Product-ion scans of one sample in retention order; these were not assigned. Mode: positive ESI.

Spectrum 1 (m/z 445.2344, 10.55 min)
179.0698 (4), 259.0368 (10), 315.1012 (4), 371.1612 (5), 389.1716 (16), 443.3351 (100), 445.2381 (25)

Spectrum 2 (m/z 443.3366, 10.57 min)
179.0689 (6), 315.0948 (6), 333.1081 (8), 389.1793 (10), 441.3272 (8), 443.3382 (100)

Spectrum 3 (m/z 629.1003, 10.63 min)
175.1332 (6), 232.1144 (4), 380.2525 (4), 389.2497 (4), 409.2717 (4), 447.2982 (6), 505.3364 (6), 563.3824 (6), 621.4252 (7), 629.1000 (100)

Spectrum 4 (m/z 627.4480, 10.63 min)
157.1043 (10), 203.0937 (9), 380.2489 (12), 389.2538 (11), 438.2905 (10), 447.2986 (16), 542.0158 (13), 621.4138 (11), 624.0372 (100), 625.0391 (21)

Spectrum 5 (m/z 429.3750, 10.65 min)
149.0964 (9), 163.1132 (14), 164.0833 (10), 165.0918 (100), 166.0953 (12), 177.0915 (15), 191.1072 (13), 205.1235 (14), 219.1397 (6), 429.3758 (9)

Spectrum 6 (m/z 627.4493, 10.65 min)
203.0943 (10), 389.2496 (20), 409.2711 (13), 438.2922 (12), 447.2928 (18), 505.3414 (14), 563.3834 (13), 621.4246 (17), 624.0354 (100), 625.0406 (19)

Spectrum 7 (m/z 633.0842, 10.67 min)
249.0638 (18), 307.1083 (18), 423.1942 (18), 481.2336 (14), 505.3378 (17), 629.1005 (21), 629.4359 (98), 629.7690 (100), 630.1023 (50), 630.4435 (17)

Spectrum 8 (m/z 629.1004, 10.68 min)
117.0914 (5), 389.2549 (6), 409.2701 (5), 438.2914 (5), 447.2962 (8), 467.3114 (4), 505.3365 (5), 563.3790 (7), 621.4216 (7), 629.1005 (100)

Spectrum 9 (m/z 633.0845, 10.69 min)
203.0959 (15), 232.1150 (12), 249.0626 (13), 563.3807 (14), 621.4201 (10), 629.0908 (12), 629.4346 (88), 629.7694 (100), 630.1039 (34), 630.4323 (14)

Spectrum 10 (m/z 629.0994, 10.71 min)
117.0914 (4), 389.2527 (6), 409.2712 (3), 438.2886 (3), 447.2959 (6), 467.3123 (5), 505.3377 (5), 563.3792 (5), 621.4231 (5), 629.0999 (100)

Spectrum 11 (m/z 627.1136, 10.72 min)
174.0730 (16), 380.2480 (17), 389.2509 (23), 409.2695 (20), 447.2942 (24), 505.3379 (27), 563.3818 (21), 621.4247 (16), 622.4218 (16), 624.0363 (100)

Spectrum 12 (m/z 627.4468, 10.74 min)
117.0914 (23), 232.1154 (25), 389.2520 (41), 438.2910 (25), 447.2959 (40), 467.3106 (25), 505.3380 (30), 563.3786 (32), 621.4244 (32), 624.0381 (100)

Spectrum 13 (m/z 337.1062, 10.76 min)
335.1860 (12), 337.1065 (100)

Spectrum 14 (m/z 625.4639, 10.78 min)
393.9721 (2), 413.9783 (2), 455.9888 (2), 475.9952 (2), 477.9917 (4), 540.0078 (10), 541.0122 (2), 558.0192 (4), 622.0320 (100), 623.0346 (24)

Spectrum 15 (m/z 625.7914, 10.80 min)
393.9730 (4), 413.9796 (3), 475.9956 (4), 477.9918 (6), 540.0096 (9), 541.0115 (9), 558.0148 (4), 622.0321 (58), 623.0346 (100), 624.0367 (18)

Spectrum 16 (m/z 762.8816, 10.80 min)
117.0893 (63), 175.1342 (72), 233.1757 (57), 409.2693 (50), 438.2874 (100), 447.2949 (75), 467.3155 (80), 505.3402 (58), 525.3575 (50), 563.3748 (43)

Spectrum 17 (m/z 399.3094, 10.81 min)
115.9658 (16), 116.9719 (3), 133.9774 (4), 379.3108 (3), 396.4282 (3), 399.3104 (100)

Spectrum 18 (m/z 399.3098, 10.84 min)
115.9645 (11), 116.9745 (3), 117.9597 (4), 133.9752 (3), 397.3010 (4), 399.3084 (100)

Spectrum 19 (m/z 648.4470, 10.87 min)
117.0920 (6), 337.1060 (45), 338.1090 (6), 389.2558 (7), 438.2920 (7), 447.2936 (5), 505.3364 (6), 563.3802 (6), 621.4180 (7), 648.4479 (100)

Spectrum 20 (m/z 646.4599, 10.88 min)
117.0924 (96), 337.1045 (100), 389.2550 (51), 438.2925 (68), 447.2920 (66), 467.3145 (69), 496.3331 (48), 505.3332 (56), 563.3798 (56), 621.4193 (62)

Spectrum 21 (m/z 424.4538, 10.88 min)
115.9646 (4), 134.9842 (4), 152.9951 (13), 162.9806 (9), 180.9898 (21), 200.2009 (10), 201.2068 (3), 237.0467 (3), 256.2682 (3), 424.4537 (100)

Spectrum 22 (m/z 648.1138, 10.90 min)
337.1053 (17), 389.2546 (6), 409.2696 (5), 438.2895 (4), 447.2942 (8), 467.3093 (4), 505.3380 (7), 563.3770 (6), 621.4211 (6), 648.1122 (100)

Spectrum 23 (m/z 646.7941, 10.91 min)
117.0917 (62), 337.1079 (100), 389.2517 (73), 409.2675 (53), 438.2885 (43), 447.2950 (65), 467.3080 (40), 505.3374 (65), 563.3764 (44), 621.4229 (61)

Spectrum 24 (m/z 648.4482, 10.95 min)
337.1066 (12), 389.2539 (5), 409.2701 (6), 438.2895 (5), 447.2942 (9), 496.3332 (5), 505.3364 (6), 563.3795 (7), 621.4205 (6), 648.4472 (100)

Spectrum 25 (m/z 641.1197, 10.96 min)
117.0918 (57), 380.2511 (45), 389.2530 (71), 409.2701 (54), 438.2883 (82), 438.7919 (45), 447.2956 (100), 467.3114 (54), 496.3330 (45), 505.3333 (69)

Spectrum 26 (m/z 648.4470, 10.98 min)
337.1055 (10), 389.2518 (6), 409.2695 (5), 438.2906 (6), 447.2951 (9), 467.3088 (5), 505.3373 (7), 563.3795 (5), 621.4198 (7), 648.4462 (100)

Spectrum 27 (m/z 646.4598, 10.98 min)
117.0920 (48), 380.2473 (60), 389.2527 (67), 409.2701 (69), 438.2905 (56), 447.2949 (100), 467.3123 (75), 505.3364 (66), 563.3790 (66), 621.4213 (74)

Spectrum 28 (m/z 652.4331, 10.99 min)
174.0728 (9), 307.1034 (8), 337.1067 (82), 338.1086 (17), 563.3788 (9), 621.4197 (10), 648.4421 (13), 648.7799 (70), 649.1155 (100), 649.4506 (42)

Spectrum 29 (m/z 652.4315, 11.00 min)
174.0720 (14), 203.0929 (13), 307.1055 (14), 337.1067 (100), 338.1105 (16), 621.4216 (15), 648.7826 (89), 649.1143 (94), 649.4478 (42), 649.7830 (15)

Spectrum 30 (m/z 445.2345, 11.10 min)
179.0694 (8), 259.0345 (9), 315.0937 (6), 333.1111 (4), 389.1735 (16), 390.1728 (3), 443.2556 (4), 443.3364 (100), 445.2347 (28)

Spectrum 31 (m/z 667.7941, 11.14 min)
117.0920 (5), 175.1340 (6), 389.2524 (6), 438.2924 (6), 447.2932 (10), 467.3144 (5), 505.3375 (7), 563.3761 (7), 621.4200 (8), 667.7943 (100)

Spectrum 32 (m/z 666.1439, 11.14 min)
117.0917 (74), 380.2498 (59), 389.2522 (100), 409.2707 (52), 438.2875 (53), 447.2906 (64), 496.3305 (61), 505.3386 (72), 563.3804 (51), 621.4206 (81)

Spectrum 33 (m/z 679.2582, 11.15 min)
115.9625 (3), 291.2192 (3), 337.0130 (3), 337.1061 (49), 338.1102 (6), 365.1370 (100), 366.1404 (26), 367.1461 (6)

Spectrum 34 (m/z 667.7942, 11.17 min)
239.0982 (5), 380.2485 (5), 389.2536 (8), 409.2690 (7), 438.2885 (8), 447.2944 (8), 467.3127 (5), 505.3290 (6), 621.4211 (7), 667.7935 (100)

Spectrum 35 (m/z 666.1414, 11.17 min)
117.0917 (45), 389.2529 (62), 409.2724 (62), 438.2923 (64), 447.2944 (100), 467.3127 (41), 496.3371 (41), 505.3348 (56), 563.3804 (52), 621.4181 (54)

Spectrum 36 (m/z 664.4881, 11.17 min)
117.0925 (80), 175.1322 (56), 389.2553 (77), 409.2696 (70), 438.2896 (50), 447.2935 (100), 467.3114 (85), 505.3378 (92), 563.3787 (81), 621.4207 (77)

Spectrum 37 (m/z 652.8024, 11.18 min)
108.0860 (14), 117.0924 (12), 137.1076 (8), 175.1339 (10), 195.1500 (7), 233.1749 (7), 239.0917 (6), 337.1056 (100), 338.1082 (24), 447.2936 (8)

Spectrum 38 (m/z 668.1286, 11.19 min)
380.2466 (8), 389.2523 (11), 409.2686 (10), 438.2906 (11), 447.2911 (11), 496.3333 (9), 505.3407 (11), 563.3809 (8), 621.4193 (9), 668.1284 (100)

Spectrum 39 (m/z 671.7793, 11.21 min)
167.0568 (9), 174.0715 (7), 239.0964 (13), 307.1051 (7), 621.4207 (7), 667.8003 (8), 668.1288 (100), 668.4625 (75), 668.7959 (48), 669.1265 (12)

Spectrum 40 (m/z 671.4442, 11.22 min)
167.0556 (4), 174.0741 (5), 247.0471 (4), 539.2737 (4), 667.4549 (8), 667.7939 (89), 668.1295 (100), 668.4642 (67), 668.7985 (18), 669.1321 (7)

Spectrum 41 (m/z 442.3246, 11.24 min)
133.9764 (67), 135.9674 (48), 179.0667 (61), 259.0338 (52), 315.1044 (59), 389.1748 (100), 439.4696 (50)

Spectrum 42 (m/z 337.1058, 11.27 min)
95.0874 (5), 335.1880 (15), 337.1059 (100)

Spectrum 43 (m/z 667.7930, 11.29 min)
117.0918 (4), 389.2521 (6), 409.2671 (6), 438.2904 (7), 447.2932 (8), 467.3088 (4), 505.3373 (7), 563.3776 (6), 621.4236 (6), 667.7943 (100)

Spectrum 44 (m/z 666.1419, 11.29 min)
117.0902 (50), 380.2498 (57), 389.2521 (81), 409.2676 (77), 438.2879 (66), 447.2934 (100), 467.3126 (67), 505.3368 (89), 563.3785 (68), 621.4230 (72)

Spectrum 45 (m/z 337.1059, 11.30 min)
115.9666 (6), 154.9991 (6), 335.1856 (24), 337.1061 (100)

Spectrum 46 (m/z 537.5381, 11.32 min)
281.2975 (14), 282.2803 (100), 283.2828 (18), 299.3076 (21), 318.7926 (6), 336.8037 (16), 363.7917 (6), 381.8015 (15), 426.7993 (16), 489.8067 (8)

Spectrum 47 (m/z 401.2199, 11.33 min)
115.9645 (15), 133.9771 (9), 246.0934 (7), 248.0709 (7), 264.1020 (10), 345.1747 (7), 352.6803 (23), 353.1791 (16), 353.6797 (11), 399.3108 (100)

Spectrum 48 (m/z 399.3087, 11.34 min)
115.9644 (7), 116.9717 (8), 133.9752 (5), 248.0693 (9), 264.1026 (7), 352.6797 (23), 353.1838 (5), 353.6795 (6), 397.2951 (5), 399.3094 (100)

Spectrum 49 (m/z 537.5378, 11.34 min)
281.2970 (14), 282.2799 (100), 283.2816 (24), 299.3064 (20), 336.8050 (15), 354.8149 (8), 381.8009 (26), 408.7872 (9), 426.7991 (24), 471.7966 (8)

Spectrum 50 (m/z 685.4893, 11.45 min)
117.0918 (100), 380.2467 (67), 389.2506 (63), 409.2708 (73), 438.2918 (74), 447.2931 (82), 505.3412 (78), 563.3745 (61), 621.4232 (68), 679.4675 (93)

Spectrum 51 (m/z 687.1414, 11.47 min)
380.2484 (6), 389.2514 (6), 409.2671 (7), 438.2903 (7), 447.2954 (7), 505.3377 (5), 563.3771 (6), 621.4194 (5), 679.4646 (8), 687.1412 (100)

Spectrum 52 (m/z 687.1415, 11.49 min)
117.0914 (5), 380.2471 (5), 409.2686 (6), 438.2877 (6), 447.2939 (7), 467.3112 (7), 505.3400 (7), 621.4232 (5), 679.4641 (6), 687.1414 (100)

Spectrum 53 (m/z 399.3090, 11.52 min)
105.0356 (3), 115.9649 (19), 116.9723 (4), 117.9588 (8), 131.9767 (3), 133.9717 (4), 399.3094 (100)

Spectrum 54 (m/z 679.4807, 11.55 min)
117.0919 (26), 337.1062 (46), 365.1376 (100), 366.1400 (22), 380.2491 (26), 389.2509 (24), 409.2692 (30), 438.2906 (33), 447.2930 (24), 467.3086 (24)

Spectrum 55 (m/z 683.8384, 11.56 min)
389.2532 (74), 409.2688 (86), 438.2904 (83), 447.2922 (90), 467.3103 (100), 496.3333 (63), 505.3386 (70), 563.3809 (64), 621.4193 (79), 679.4628 (79)

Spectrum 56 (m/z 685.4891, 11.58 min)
117.0920 (61), 389.2514 (67), 409.2666 (74), 438.2891 (100), 447.2946 (87), 467.3146 (80), 505.3354 (76), 563.3788 (82), 621.4205 (65), 679.4630 (78)

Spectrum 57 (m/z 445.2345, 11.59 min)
179.0663 (5), 259.0345 (10), 287.1015 (5), 315.0957 (12), 333.1066 (13), 343.1666 (4), 371.1701 (6), 389.1719 (15), 443.3362 (100), 445.2338 (38)

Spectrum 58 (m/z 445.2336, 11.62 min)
177.0322 (4), 179.0660 (12), 259.0346 (11), 315.0952 (7), 333.1066 (9), 389.1758 (19), 390.1736 (6), 443.3356 (100), 445.2347 (35)

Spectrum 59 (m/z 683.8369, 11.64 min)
117.0924 (66), 389.2512 (77), 409.2689 (67), 438.2890 (73), 447.2922 (90), 467.3117 (100), 505.3345 (83), 563.3807 (73), 621.4188 (73), 679.4659 (79)

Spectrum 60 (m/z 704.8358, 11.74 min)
117.0905 (21), 365.1371 (100), 366.1386 (17), 389.2537 (16), 438.2893 (19), 447.2985 (20), 496.3289 (15), 525.3530 (17), 563.3716 (18), 679.4634 (17)

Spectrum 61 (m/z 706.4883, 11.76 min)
117.0918 (6), 365.1367 (25), 380.2495 (5), 438.2890 (6), 447.2968 (8), 467.3118 (8), 563.3783 (6), 621.4229 (6), 679.4613 (7), 706.4880 (100)

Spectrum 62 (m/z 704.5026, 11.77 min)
175.1332 (33), 365.1372 (100), 389.2505 (37), 409.2684 (40), 438.2897 (40), 447.2907 (46), 467.3081 (48), 496.3332 (34), 505.3402 (36), 679.4695 (30)

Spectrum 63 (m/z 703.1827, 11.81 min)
351.2272 (62), 365.1400 (100), 389.2582 (76), 409.2690 (69), 438.2932 (81), 447.2931 (61), 467.3103 (85), 496.3348 (67), 505.3391 (75), 621.4202 (74)

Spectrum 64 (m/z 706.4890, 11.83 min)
117.0913 (4), 365.1370 (10), 409.2686 (4), 438.2904 (5), 447.2943 (5), 467.3092 (5), 505.3353 (4), 621.4207 (5), 679.4650 (4), 706.4878 (100)

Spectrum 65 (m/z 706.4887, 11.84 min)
365.1369 (9), 389.2520 (5), 438.2895 (6), 447.2946 (6), 467.3094 (6), 505.3357 (5), 563.3759 (5), 621.4192 (5), 679.4644 (6), 706.4881 (100)

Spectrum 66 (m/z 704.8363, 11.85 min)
175.1345 (59), 365.1364 (100), 409.2672 (65), 438.2910 (78), 447.2937 (63), 467.3080 (68), 505.3354 (72), 563.3763 (53), 621.4194 (62), 679.4587 (88)

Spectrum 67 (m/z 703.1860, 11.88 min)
380.2475 (68), 389.2528 (64), 409.2692 (71), 438.2888 (100), 447.2936 (85), 467.3106 (80), 496.3300 (64), 505.3375 (66), 525.3494 (76), 679.4602 (70)

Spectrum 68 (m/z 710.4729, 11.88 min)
365.1368 (16), 366.1392 (5), 679.4690 (2), 706.4857 (14), 706.7316 (3), 706.8232 (100), 707.1559 (69), 707.4906 (39), 707.8277 (10), 708.1610 (3)

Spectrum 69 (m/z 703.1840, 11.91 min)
117.0923 (77), 365.1375 (74), 389.2505 (76), 409.2675 (88), 438.2898 (100), 447.2940 (98), 467.3087 (89), 496.3316 (86), 563.3792 (89), 679.4597 (80)

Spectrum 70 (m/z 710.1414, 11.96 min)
365.1381 (14), 366.1423 (4), 706.1500 (8), 706.4870 (100), 706.8217 (96), 707.1558 (57), 707.4306 (2), 707.4892 (17), 707.8248 (6), 708.1553 (2)

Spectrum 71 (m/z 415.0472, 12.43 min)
105.0340 (26), 149.0596 (100), 150.0633 (6), 150.9854 (12), 168.9907 (5), 195.0112 (15), 212.9839 (10), 230.9990 (5), 239.0009 (22), 283.0272 (26)

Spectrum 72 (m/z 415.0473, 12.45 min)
105.0347 (47), 149.0600 (100), 150.0615 (7), 150.9851 (15), 168.9951 (9), 195.0102 (13), 212.9848 (11), 230.9952 (7), 238.9997 (20), 283.0256 (28)

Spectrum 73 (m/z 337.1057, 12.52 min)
105.0329 (11), 149.0094 (4), 149.0621 (4), 150.9870 (5), 179.0026 (5), 215.0238 (11), 226.8901 (4), 337.1051 (100)

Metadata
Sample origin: Homo sapiens
Mass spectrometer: maXis
Preparation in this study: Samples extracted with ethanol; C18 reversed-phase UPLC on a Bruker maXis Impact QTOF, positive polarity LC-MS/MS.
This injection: clinical group: healthy late preterm infant; method: C18 RP-UPLC maXis Impact positive mode; material: feces
